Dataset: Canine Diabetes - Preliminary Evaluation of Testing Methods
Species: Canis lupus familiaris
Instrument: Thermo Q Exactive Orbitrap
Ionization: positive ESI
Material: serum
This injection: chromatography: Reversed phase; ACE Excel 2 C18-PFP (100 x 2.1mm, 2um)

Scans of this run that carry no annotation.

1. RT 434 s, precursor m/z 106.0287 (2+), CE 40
64.955 = 100, 80.510 = 47, 92.018 = 32, 71.505 = 26, 62.257 = 20, 149.039 = 20, 93.330 = 19, 91.623 = 19, 162.822 = 19, 109.727 = 18, 165.465 = 17, 73.684 = 17

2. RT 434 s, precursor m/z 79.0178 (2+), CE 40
56.965 = 100, 76.515 = 47, 67.510 = 31, 85.520 = 9, 60.045 = 3, 61.040 = 3, 88.023 = 2, 54.145 = 1, 134.195 = 1, 70.091 = 1, 136.156 = 1, 66.028 = 1

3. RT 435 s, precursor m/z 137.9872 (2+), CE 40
56.965 = 100, 55.935 = 8, 114.971 = 7, 180.036 = 4, 128.951 = 3, 264.011 = 3, 82.888 = 3, 65.996 = 3, 97.065 = 3

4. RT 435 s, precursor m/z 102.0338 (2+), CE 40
56.965 = 100, 76.515 = 50, 67.510 = 37, 88.023 = 34, 79.018 = 25, 85.520 = 9, 58.505 = 9, 97.029 = 5, 70.013 = 3, 60.045 = 2, 61.040 = 2, 74.975 = 1

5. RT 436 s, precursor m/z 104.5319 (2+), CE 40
60.958 = 100, 78.512 = 50, 69.506 = 45, 90.020 = 42, 81.014 = 29, 56.965 = 16, 58.065 = 13, 87.517 = 9, 76.515 = 5, 60.081 = 4, 84.960 = 4, 67.510 = 4, 60.501 = 4, 72.009 = 3, 139.292 = 3, 91.010 = 3, 61.040 = 3, 88.023 = 3

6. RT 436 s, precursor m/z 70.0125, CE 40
56.965 = 100

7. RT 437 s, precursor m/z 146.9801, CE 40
123.964 = 100, 64.928 = 81, 124.015 = 53, 97.008 = 20, 142.025 = 12, 122.019 = 10, 101.059 = 5, 84.960 = 5, 123.023 = 4, 84.044 = 4, 56.965 = 4, 88.953 = 3, 55.055 = 3, 102.970 = 3, 130.050 = 3, 82.938 = 3, 58.065 = 2, 52.957 = 2

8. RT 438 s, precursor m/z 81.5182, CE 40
56.965 = 100, 71.029 = 10, 69.929 = 1

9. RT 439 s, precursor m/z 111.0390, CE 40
87.004 = 100, 56.965 = 54, 88.023 = 39, 96.009 = 37, 88.004 = 19, 97.010 = 17, 79.018 = 14, 72.937 = 11, 86.018 = 10, 77.013 = 5, 98.007 = 4, 106.015 = 4, 108.958 = 4, 90.948 = 4, 97.028 = 3, 77.999 = 3, 60.044 = 2, 55.935 = 2

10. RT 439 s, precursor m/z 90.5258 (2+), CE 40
56.965 = 100, 76.515 = 52, 67.510 = 45, 88.023 = 13, 85.521 = 8, 79.018 = 6, 58.505 = 6, 86.018 = 1, 130.612 = 1, 57.222 = 1, 71.420 = 1, 103.050 = 1

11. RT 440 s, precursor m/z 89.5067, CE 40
56.965 = 100, 79.018 = 9, 87.004 = 6, 72.081 = 3, 74.976 = 2, 72.937 = 2, 72.045 = 1

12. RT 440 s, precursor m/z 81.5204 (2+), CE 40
56.965 = 100, 76.515 = 73, 67.510 = 39, 85.520 = 15, 71.029 = 7, 58.505 = 5, 144.812 = 3, 64.249 = 3, 55.928 = 3, 57.914 = 3, 134.225 = 3, 72.563 = 3

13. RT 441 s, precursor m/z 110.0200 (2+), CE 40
87.004 = 100, 113.963 = 30, 96.009 = 26, 131.974 = 22, 56.965 = 6, 76.515 = 6, 87.505 = 5, 88.023 = 5, 72.937 = 4, 77.999 = 4, 98.512 = 4, 90.948 = 4, 88.004 = 3, 97.010 = 3, 79.018 = 3, 86.006 = 3, 67.510 = 2, 86.505 = 2

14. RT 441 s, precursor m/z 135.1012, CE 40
56.965 = 100, 121.089 = 94, 94.777 = 82, 78.225 = 76

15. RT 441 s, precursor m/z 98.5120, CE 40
87.004 = 100, 56.965 = 74, 96.009 = 26, 72.937 = 23, 88.023 = 12, 90.948 = 9, 79.018 = 5, 72.044 = 4, 71.049 = 4, 97.010 = 3, 77.999 = 2

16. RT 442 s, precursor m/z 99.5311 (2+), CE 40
56.965 = 100, 76.515 = 68, 87.004 = 45, 88.023 = 40, 67.510 = 36, 79.018 = 22, 85.521 = 18, 113.964 = 17, 131.974 = 12, 97.009 = 8, 72.937 = 6, 58.505 = 5, 97.029 = 4, 178.772 = 4, 108.958 = 4, 88.484 = 4, 61.018 = 4, 53.372 = 4

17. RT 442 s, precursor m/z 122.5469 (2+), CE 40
88.023 = 100, 79.018 = 100, 56.965 = 97, 67.510 = 50, 76.515 = 47, 58.505 = 11, 70.013 = 11, 97.029 = 7, 85.521 = 5, 90.526 = 5, 88.525 = 4, 99.531 = 4, 79.520 = 4, 74.975 = 3, 61.007 = 1, 68.012 = 1, 77.017 = 1

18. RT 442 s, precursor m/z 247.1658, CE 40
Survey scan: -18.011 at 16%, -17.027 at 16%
124.087 = 100, 150.995 = 15, 239.040 = 13, 71.087 = 12

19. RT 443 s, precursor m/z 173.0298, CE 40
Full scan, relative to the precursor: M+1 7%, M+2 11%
122.019 = 100, 150.014 = 72, 99.003 = 42, 148.977 = 36, 90.903 = 30, 125.961 = 24, 107.950 = 21, 149.940 = 21, 97.008 = 19, 71.930 = 18, 130.966 = 12, 89.939 = 6, 149.979 = 4, 78.997 = 4, 132.003 = 3, 80.993 = 3, 84.960 = 3, 72.937 = 3

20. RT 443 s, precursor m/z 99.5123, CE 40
56.965 = 100, 88.023 = 27, 87.004 = 25, 79.018 = 12, 72.937 = 6, 77.013 = 5, 97.009 = 4, 97.029 = 4, 90.948 = 3, 71.049 = 3, 72.045 = 3, 86.018 = 3

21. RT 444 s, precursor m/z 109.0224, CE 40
87.004 = 100, 96.009 = 25, 86.006 = 10, 72.937 = 6, 77.998 = 5, 90.948 = 4, 95.012 = 3, 74.998 = 2

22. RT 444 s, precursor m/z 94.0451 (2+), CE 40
71.029 = 100, 80.034 = 42, 59.521 = 22, 71.530 = 15, 68.527 = 14, 72.028 = 8, 82.537 = 5, 80.535 = 5, 62.024 = 4, 100.024 = 4, 50.516 = 2, 60.022 = 2, 118.035 = 2, 81.033 = 2, 77.008 = 2, 60.520 = 2, 69.027 = 2, 89.040 = 1

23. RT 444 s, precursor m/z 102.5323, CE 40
56.965 = 100, 88.023 = 30, 79.018 = 23, 70.013 = 3, 97.028 = 3, 61.040 = 2, 77.017 = 2, 68.012 = 2, 74.976 = 2, 60.045 = 1

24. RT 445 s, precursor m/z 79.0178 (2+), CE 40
56.965 = 100, 76.515 = 49, 67.510 = 37, 85.521 = 7, 58.505 = 6, 61.040 = 4, 60.045 = 3, 74.975 = 2, 124.860 = 2, 54.187 = 2, 58.985 = 2, 124.791 = 2, 95.312 = 2, 117.255 = 2

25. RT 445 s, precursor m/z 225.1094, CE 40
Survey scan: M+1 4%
225.110 = 100, 84.960 = 61, 113.963 = 28, 116.972 = 23, 131.974 = 20, 159.968 = 18, 134.914 = 17, 57.968 = 16

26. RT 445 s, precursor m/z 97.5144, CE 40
87.004 = 100, 56.050 = 52, 56.965 = 48, 96.009 = 24, 72.937 = 15, 86.006 = 14, 90.948 = 11, 77.999 = 5, 57.045 = 4, 84.003 = 4, 70.029 = 3

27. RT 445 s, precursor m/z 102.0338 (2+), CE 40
56.965 = 100, 76.515 = 49, 67.510 = 43, 88.023 = 36, 79.018 = 24, 58.505 = 10, 85.521 = 7, 60.045 = 4, 97.028 = 3, 70.013 = 3, 61.040 = 1, 77.017 = 1

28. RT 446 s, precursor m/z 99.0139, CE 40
56.965 = 100, 87.004 = 91, 88.023 = 34, 96.009 = 19, 79.018 = 12, 90.948 = 9, 72.937 = 9, 88.004 = 7, 97.009 = 6

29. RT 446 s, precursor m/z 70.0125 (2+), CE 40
56.965 = 100, 76.515 = 25, 73.980 = 22, 125.496 = 22, 112.273 = 21, 56.724 = 20, 82.462 = 19

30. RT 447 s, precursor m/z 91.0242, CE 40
56.965 = 100, 79.018 = 8, 88.023 = 6, 77.017 = 2, 61.909 = 1, 51.040 = 1

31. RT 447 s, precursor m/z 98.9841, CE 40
56.965 = 100, 98.984 = 97, 87.004 = 58, 88.023 = 20, 96.009 = 17, 79.018 = 7, 72.937 = 6, 90.948 = 5, 86.018 = 4, 58.029 = 3, 97.028 = 3, 72.044 = 3, 68.063 = 3, 55.902 = 3

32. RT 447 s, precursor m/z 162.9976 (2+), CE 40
116.966 = 100, 139.982 = 98, 84.960 = 62, 80.945 = 43, 140.030 = 43, 102.970 = 19, 56.965 = 19, 98.956 = 17, 120.981 = 6, 115.970 = 6, 316.364 = 5, 245.249 = 5, 207.475 = 5, 232.355 = 5, 143.231 = 5, 111.569 = 5, 157.448 = 4, 56.621 = 4

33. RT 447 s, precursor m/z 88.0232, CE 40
56.965 = 100, 70.065 = 85, 60.045 = 17, 88.023 = 6, 71.049 = 5

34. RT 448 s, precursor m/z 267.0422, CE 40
113.963 = 100, 131.974 = 90, 211.028 = 42, 193.017 = 42, 86.023 = 23, 173.215 = 22, 72.937 = 22, 112.864 = 22, 105.077 = 19

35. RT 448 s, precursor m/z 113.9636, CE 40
71.029 = 100, 80.035 = 51, 91.057 = 26, 72.937 = 16, 90.948 = 11, 91.001 = 7, 73.047 = 3, 108.958 = 3, 69.070 = 2, 95.086 = 2, 67.055 = 2, 68.050 = 2, 60.958 = 2, 100.006 = 2, 62.024 = 2, 92.000 = 2, 79.054 = 2, 69.027 = 2

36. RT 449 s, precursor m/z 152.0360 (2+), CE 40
129.020 = 100, 115.023 = 79, 56.965 = 65, 91.054 = 31, 138.026 = 28, 94.065 = 16, 124.028 = 16, 128.020 = 16, 211.028 = 15, 106.018 = 14, 100.024 = 13, 118.034 = 13, 119.049 = 12, 99.512 = 11, 193.017 = 11, 116.031 = 8, 68.952 = 8, 124.076 = 8

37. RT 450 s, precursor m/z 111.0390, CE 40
87.004 = 100, 56.965 = 38, 88.023 = 30, 96.009 = 30, 97.010 = 25, 79.018 = 15, 88.004 = 10, 77.013 = 9, 72.937 = 9, 86.018 = 8, 60.045 = 4, 77.999 = 3, 70.012 = 3, 98.007 = 3, 90.948 = 2, 108.958 = 2

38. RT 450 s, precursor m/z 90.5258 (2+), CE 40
56.965 = 100, 76.515 = 53, 67.510 = 38, 88.023 = 15, 85.521 = 10, 79.018 = 9, 58.505 = 6, 85.258 = 1, 56.010 = 1, 51.258 = 1

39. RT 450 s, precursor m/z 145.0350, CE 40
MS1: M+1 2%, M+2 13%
122.019 = 100, 97.008 = 31, 121.966 = 26, 84.960 = 22, 62.929 = 15, 78.997 = 8, 102.970 = 6, 56.965 = 5, 99.003 = 5, 120.981 = 4, 60.987 = 3, 118.065 = 3, 145.035 = 1, 91.054 = 1

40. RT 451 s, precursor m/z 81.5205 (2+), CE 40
56.965 = 100, 76.515 = 54, 67.510 = 35, 85.520 = 7, 59.521 = 4, 121.831 = 4, 88.023 = 3, 119.187 = 3, 51.473 = 3, 85.785 = 3, 85.588 = 3, 85.780 = 3, 107.320 = 2, 55.221 = 2

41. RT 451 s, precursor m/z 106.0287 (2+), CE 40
64.955 = 100, 71.505 = 37, 80.510 = 34, 56.965 = 28, 92.018 = 27, 182.565 = 22, 172.233 = 21, 122.889 = 18

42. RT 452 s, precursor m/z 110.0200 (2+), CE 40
87.004 = 100, 113.963 = 29, 96.009 = 26, 131.974 = 22, 77.998 = 5, 72.937 = 5, 56.965 = 5, 87.506 = 4, 76.515 = 4, 88.023 = 4, 67.510 = 3, 98.512 = 3, 90.948 = 3, 97.010 = 3, 86.006 = 3, 86.506 = 2, 88.004 = 2, 85.521 = 2

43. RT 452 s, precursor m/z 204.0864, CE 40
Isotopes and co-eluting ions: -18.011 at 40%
84.960 = 100, 60.045 = 92, 116.966 = 86, 139.982 = 83, 116.997 = 60, 55.935 = 56, 96.001 = 52, 74.087 = 50

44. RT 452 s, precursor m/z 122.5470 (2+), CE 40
88.023 = 100, 56.965 = 96, 79.018 = 92, 67.510 = 47, 76.515 = 45, 58.505 = 10, 70.013 = 8, 97.029 = 8, 88.525 = 5, 85.521 = 5, 90.526 = 5, 79.520 = 4, 99.531 = 4, 74.975 = 2, 77.017 = 1, 61.007 = 1

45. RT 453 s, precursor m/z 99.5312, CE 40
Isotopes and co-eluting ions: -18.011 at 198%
56.965 = 100, 87.004 = 36, 88.023 = 29, 79.018 = 12, 86.018 = 11, 72.937 = 7, 97.010 = 6

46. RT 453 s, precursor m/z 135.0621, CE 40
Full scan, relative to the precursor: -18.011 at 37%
56.965 = 100, 112.046 = 25, 98.977 = 18

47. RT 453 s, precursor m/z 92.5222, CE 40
60.958 = 100, 78.512 = 49, 69.507 = 28, 56.965 = 9, 86.688 = 8, 52.174 = 7, 58.961 = 7, 67.222 = 7, 61.289 = 6, 60.501 = 6

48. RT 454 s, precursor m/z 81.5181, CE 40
56.965 = 100, 71.029 = 10, 59.020 = 3, 79.018 = 2

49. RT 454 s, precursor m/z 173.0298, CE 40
146.060 = 100, 122.019 = 19, 128.049 = 18, 150.015 = 10, 99.003 = 8, 148.977 = 6, 90.903 = 4, 125.961 = 4, 149.940 = 3, 71.930 = 3, 107.950 = 3, 97.008 = 2, 89.940 = 2

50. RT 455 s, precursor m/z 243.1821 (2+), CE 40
102.091 = 100, 193.137 = 26, 81.070 = 22, 243.182 = 22, 57.070 = 18, 399.424 = 18, 84.081 = 17, 202.108 = 17, 227.955 = 15, 51.098 = 15, 96.574 = 14, 131.623 = 14, 74.517 = 14, 121.182 = 14, 227.231 = 13, 85.065 = 13

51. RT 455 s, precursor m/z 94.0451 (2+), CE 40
71.029 = 100, 80.034 = 43, 59.521 = 21, 68.527 = 13, 71.530 = 12, 72.028 = 7, 80.535 = 6, 82.537 = 4, 118.035 = 4, 100.024 = 4, 50.516 = 3, 62.024 = 2, 81.033 = 2, 60.022 = 2, 69.027 = 2, 77.532 = 2, 77.008 = 2, 60.520 = 1

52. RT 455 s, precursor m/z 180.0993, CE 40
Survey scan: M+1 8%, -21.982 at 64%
56.965 = 100, 129.979 = 31, 111.968 = 30, 70.942 = 10, 97.991 = 8, 116.002 = 8, 77.904 = 7, 139.128 = 6

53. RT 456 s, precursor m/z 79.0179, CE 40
56.965 = 100, 76.515 = 44, 67.510 = 42, 61.040 = 4, 60.045 = 4, 74.975 = 4, 50.541 = 2, 58.505 = 2, 54.845 = 2

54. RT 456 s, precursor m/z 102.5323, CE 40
56.965 = 100, 88.023 = 28, 79.018 = 21, 61.040 = 3, 97.029 = 3, 70.013 = 2, 74.975 = 2, 68.012 = 1

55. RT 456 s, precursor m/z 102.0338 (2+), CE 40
56.965 = 100, 76.515 = 50, 67.510 = 37, 88.023 = 34, 79.018 = 19, 58.505 = 11, 85.521 = 7, 60.045 = 5, 97.029 = 4, 70.013 = 1, 61.040 = 1, 77.017 = 1

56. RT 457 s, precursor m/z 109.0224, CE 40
87.004 = 100, 96.009 = 25, 86.006 = 10, 72.937 = 5, 77.999 = 5, 90.948 = 4, 95.012 = 3, 74.998 = 1

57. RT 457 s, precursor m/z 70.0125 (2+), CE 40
56.965 = 100, 63.936 = 83, 115.245 = 82, 51.783 = 81, 55.814 = 78, 52.955 = 71

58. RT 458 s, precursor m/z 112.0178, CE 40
56.965 = 100, 88.023 = 59, 98.007 = 59, 57.946 = 17, 77.013 = 16, 84.897 = 15

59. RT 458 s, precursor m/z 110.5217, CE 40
87.004 = 100, 96.010 = 26, 56.965 = 19, 88.023 = 17, 97.010 = 15, 88.004 = 11, 72.937 = 11, 79.018 = 8, 90.948 = 4, 97.029 = 3, 108.958 = 3, 77.999 = 2, 106.016 = 2, 77.013 = 2, 86.018 = 2, 62.076 = 2, 53.072 = 2

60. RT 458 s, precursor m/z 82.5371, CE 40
71.029 = 100, 56.965 = 95, 56.050 = 95, 80.034 = 69, 74.097 = 46

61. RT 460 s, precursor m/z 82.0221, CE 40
56.965 = 100, 71.029 = 43, 80.034 = 29, 56.050 = 9, 79.018 = 2, 59.050 = 2, 74.097 = 2, 76.036 = 2

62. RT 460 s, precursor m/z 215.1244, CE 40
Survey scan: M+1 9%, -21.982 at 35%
215.125 = 100, 90.904 = 7, 178.865 = 7, 151.936 = 7

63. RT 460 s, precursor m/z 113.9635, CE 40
71.029 = 100, 80.034 = 53, 91.057 = 24, 72.937 = 11, 90.948 = 7, 108.958 = 5, 69.070 = 3, 73.047 = 2, 91.001 = 2, 89.039 = 2, 60.958 = 2, 67.054 = 2, 56.965 = 2, 68.050 = 2, 86.060 = 1, 100.024 = 1, 62.024 = 1

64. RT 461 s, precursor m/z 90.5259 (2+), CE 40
56.965 = 100, 76.515 = 47, 67.510 = 34, 88.023 = 11, 79.018 = 9, 85.520 = 6, 58.505 = 4, 132.182 = 2, 137.854 = 2, 70.913 = 1

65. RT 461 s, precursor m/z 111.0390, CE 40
87.004 = 100, 56.965 = 42, 88.023 = 21, 96.009 = 21, 97.010 = 16, 79.018 = 13, 77.013 = 13, 88.004 = 10, 72.937 = 9, 97.029 = 5, 98.007 = 4, 90.948 = 2, 86.018 = 2

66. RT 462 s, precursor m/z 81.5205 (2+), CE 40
56.965 = 100, 76.515 = 58, 67.510 = 47, 58.505 = 6, 85.520 = 6, 59.521 = 5, 74.798 = 4

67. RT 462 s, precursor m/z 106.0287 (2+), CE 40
64.955 = 100, 80.510 = 27, 71.505 = 24, 175.043 = 16, 88.304 = 14, 62.404 = 14, 130.547 = 14, 50.129 = 13

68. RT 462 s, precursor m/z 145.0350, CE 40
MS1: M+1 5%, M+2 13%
122.019 = 100, 97.008 = 30, 121.966 = 25, 84.960 = 23, 62.929 = 14, 78.997 = 7, 102.970 = 6, 56.965 = 4, 99.003 = 4, 120.981 = 3, 145.036 = 3, 60.987 = 3, 98.097 = 1, 80.993 = 1

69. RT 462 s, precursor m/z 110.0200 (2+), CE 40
87.004 = 100, 113.963 = 29, 96.009 = 27, 131.974 = 21, 87.506 = 6, 76.515 = 5, 56.965 = 5, 72.937 = 5, 77.999 = 4, 88.023 = 4, 90.948 = 4, 98.512 = 4, 86.006 = 3, 88.004 = 3, 97.010 = 3, 75.496 = 2, 79.018 = 2, 85.521 = 2

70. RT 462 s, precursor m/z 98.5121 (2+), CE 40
87.004 = 100, 56.965 = 64, 113.963 = 45, 131.974 = 41, 76.515 = 41, 96.009 = 26, 67.510 = 19, 72.937 = 13, 79.018 = 13, 108.958 = 11, 88.023 = 9, 90.948 = 5, 85.520 = 5, 57.045 = 5, 72.044 = 4, 97.010 = 4, 92.082 = 3, 71.049 = 3

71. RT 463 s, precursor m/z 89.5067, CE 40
56.965 = 100, 79.018 = 8, 87.004 = 5, 72.081 = 4, 72.044 = 3, 74.975 = 3, 55.055 = 2

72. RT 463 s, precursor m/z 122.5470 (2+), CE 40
88.023 = 100, 56.965 = 90, 79.018 = 84, 76.515 = 43, 67.510 = 40, 58.505 = 9, 97.029 = 8, 70.013 = 7, 85.521 = 5, 88.525 = 5, 90.526 = 4, 99.531 = 4, 79.520 = 3, 74.975 = 2, 77.017 = 1

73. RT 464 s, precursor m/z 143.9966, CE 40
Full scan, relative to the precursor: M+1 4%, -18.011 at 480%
84.960 = 100, 122.019 = 66, 56.965 = 43, 88.023 = 38, 79.018 = 32, 97.008 = 28, 121.966 = 23, 102.970 = 22, 120.023 = 17, 62.929 = 15, 120.981 = 14, 78.997 = 9, 97.028 = 4, 99.003 = 4, 70.013 = 2, 138.991 = 2, 60.987 = 2, 85.028 = 1

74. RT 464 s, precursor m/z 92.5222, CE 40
60.958 = 100, 78.512 = 58, 69.506 = 23, 56.965 = 13, 77.513 = 11, 81.014 = 11, 72.751 = 10, 78.206 = 10
